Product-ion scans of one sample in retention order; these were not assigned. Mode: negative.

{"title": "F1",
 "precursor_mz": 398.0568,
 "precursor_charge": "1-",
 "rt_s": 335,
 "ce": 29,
 "mz": [182.0246, 183.0282, 114.0178, 229.9932, 257.9864, 119.0467, 304.0486, 230.9984, 213.0156, 273.9989, 229.9570, 178.0040, 216.9815, 298.0255],
 "intensity": [100, 9, 9, 7, 3, 3, 3, 3, 2, 2, 2, 2, 2, 2]}

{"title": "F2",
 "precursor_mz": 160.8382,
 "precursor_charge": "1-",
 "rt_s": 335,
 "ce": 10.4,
 "mz": [141.0019, 160.8376, 118.0264, 113.0115, 116.9256, 118.9213, 119.0008, 125.9206, 113.0197],
 "intensity": [100, 98, 38, 32, 31, 22, 11, 11, 9]}

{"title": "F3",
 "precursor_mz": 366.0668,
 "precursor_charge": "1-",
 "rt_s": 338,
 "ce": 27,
 "mz": [213.9970, 162.9931, 215.0012, 229.0217, 215.9872, 193.9892, 280.9660, 145.9891],
 "intensity": [100, 15, 13, 8, 4, 4, 3, 2]}

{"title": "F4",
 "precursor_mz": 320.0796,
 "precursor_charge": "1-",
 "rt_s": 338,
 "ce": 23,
 "mz": [305.0569, 288.0517, 285.0502, 306.0622, 320.0767, 268.0494, 289.0506, 276.0568, 144.8635, 229.9865, 202.8321, 290.0607, 261.0114, 177.0110, 268.0294, 254.9741, 188.0292, 256.0422, 288.0127, 176.0287, 225.0618, 237.0441, 304.0308, 236.0465, 250.0396, 220.0474, 193.0689, 277.0565],
 "intensity": [100, 47, 22, 19, 15, 13, 11, 10, 9, 9, 9, 9, 8, 8, 8, 7, 7, 7, 6, 6, 6, 6, 6, 6, 6, 6, 5, 5]}

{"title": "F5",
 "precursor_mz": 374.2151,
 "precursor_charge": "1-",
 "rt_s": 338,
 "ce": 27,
 "mz": [121.0232, 266.9635, 346.1942, 308.9688, 110.9878, 250.9820, 136.0085, 280.9829, 103.0162, 115.0093, 354.9888, 355.9791, 246.9391, 359.1980, 203.0127, 316.9821, 215.0919, 280.9998, 221.0045, 137.0215, 208.9591, 314.9813, 270.9361, 316.1396, 290.9810, 237.0051, 142.9906, 173.0036],
 "intensity": [100, 100, 100, 92, 80, 77, 72, 71, 70, 70, 67, 65, 58, 58, 54, 53, 53, 50, 50, 49, 47, 46, 46, 45, 44, 44, 41, 41]}

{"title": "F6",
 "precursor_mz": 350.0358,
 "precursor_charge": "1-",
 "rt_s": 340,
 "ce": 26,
 "mz": [335.0089, 334.0000, 319.0154, 306.0662, 291.0403, 291.0261, 271.1705, 271.0493, 272.1243, 336.0069, 290.9733, 306.0123, 292.0421, 332.9619, 333.9628, 250.0389, 266.9780, 188.9945, 213.9990, 313.9940, 258.0135, 244.9946, 292.9908, 215.0015, 303.0423, 121.0075, 267.0357, 132.9852],
 "intensity": [100, 70, 57, 43, 41, 41, 34, 30, 29, 27, 26, 23, 23, 23, 23, 22, 20, 20, 20, 18, 17, 17, 17, 16, 16, 16, 15, 14]}

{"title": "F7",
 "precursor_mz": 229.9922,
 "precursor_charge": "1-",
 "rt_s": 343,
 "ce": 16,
 "mz": [161.0113, 229.9908, 162.0179, 209.9867, 147.0167, 182.0211, 161.9867, 161.9729, 115.0209, 160.9783, 141.0047, 114.0139, 210.9817, 178.0130, 135.0075, 146.9742, 150.0191, 175.9009, 163.0215, 188.9401, 142.0101, 178.9897, 162.9928, 156.0876, 186.8733, 193.8680, 113.0059, 187.8694],
 "intensity": [100, 89, 35, 28, 22, 21, 20, 18, 18, 14, 13, 12, 12, 10, 10, 9, 9, 8, 8, 8, 8, 7, 7, 7, 6, 6, 6, 5]}

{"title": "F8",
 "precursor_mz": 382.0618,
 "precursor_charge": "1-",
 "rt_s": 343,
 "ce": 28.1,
 "mz": [229.9918, 230.9973, 209.9867, 162.0211, 161.0119, 161.9854, 230.9535, 231.9961, 178.0138],
 "intensity": [100, 15, 13, 13, 12, 5, 3, 3, 3]}

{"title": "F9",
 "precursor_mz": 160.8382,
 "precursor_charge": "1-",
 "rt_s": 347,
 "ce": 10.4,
 "mz": [160.8367, 141.0050, 125.8821, 114.9982, 125.8703, 143.8544, 142.9888, 133.0506, 122.9844, 114.0183, 113.0087],
 "intensity": [100, 24, 24, 22, 19, 18, 16, 14, 11, 7, 3]}

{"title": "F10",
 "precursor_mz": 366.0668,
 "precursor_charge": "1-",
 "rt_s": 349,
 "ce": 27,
 "mz": [213.9963, 162.9924, 162.9795, 215.0020, 193.9888, 152.0794, 366.0666, 214.9830, 145.9939, 215.9947, 232.9824, 134.9634, 229.0221, 335.9980, 216.9952, 287.0377, 352.0373, 345.9944, 262.9882, 114.0546, 228.9842, 225.0086, 136.0168, 326.9885, 211.0107, 164.9875, 169.0008, 119.0441],
 "intensity": [100, 19, 12, 12, 10, 7, 7, 6, 6, 6, 5, 5, 5, 5, 5, 5, 4, 4, 4, 4, 4, 4, 4, 4, 4, 3, 3, 3]}

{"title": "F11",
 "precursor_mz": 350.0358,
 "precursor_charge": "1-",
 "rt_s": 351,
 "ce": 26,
 "mz": [335.0131, 334.0032, 272.1218, 319.0174, 306.0645, 215.0040, 306.0355, 287.0447, 306.0095, 318.9621, 263.0331, 150.9987, 271.1618, 303.0442, 291.0327, 119.0457, 336.0095, 161.0048, 318.9851, 290.0130, 272.1580, 282.9472, 337.0067, 315.0027, 210.9973, 178.9901, 333.9416, 198.9925],
 "intensity": [100, 53, 52, 49, 43, 36, 30, 29, 24, 24, 23, 20, 20, 18, 18, 17, 16, 16, 15, 15, 15, 14, 14, 14, 13, 12, 12, 12]}

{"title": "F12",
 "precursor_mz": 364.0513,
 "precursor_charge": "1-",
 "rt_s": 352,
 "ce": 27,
 "mz": [213.9973, 334.0040, 335.0081, 162.9937, 258.0078, 214.9988, 145.9914, 336.0003, 193.9856, 286.0034, 313.9953, 284.9788, 306.0072, 194.9941, 352.0347, 161.0186, 254.0353, 305.9721, 326.9706, 152.9820, 204.9828, 256.9919, 210.0076, 215.9919, 119.0255, 198.9577, 313.9579, 212.9929],
 "intensity": [100, 65, 18, 14, 7, 7, 4, 4, 4, 3, 3, 3, 3, 3, 3, 3, 3, 3, 3, 2, 2, 2, 2, 2, 2, 2, 2, 2]}

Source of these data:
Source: Homo sapiens
Acquired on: Agilent 6550 QTOF
Material: follicular fluid
Clinical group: unexplained infertility
Method: RPLC negative mode
Run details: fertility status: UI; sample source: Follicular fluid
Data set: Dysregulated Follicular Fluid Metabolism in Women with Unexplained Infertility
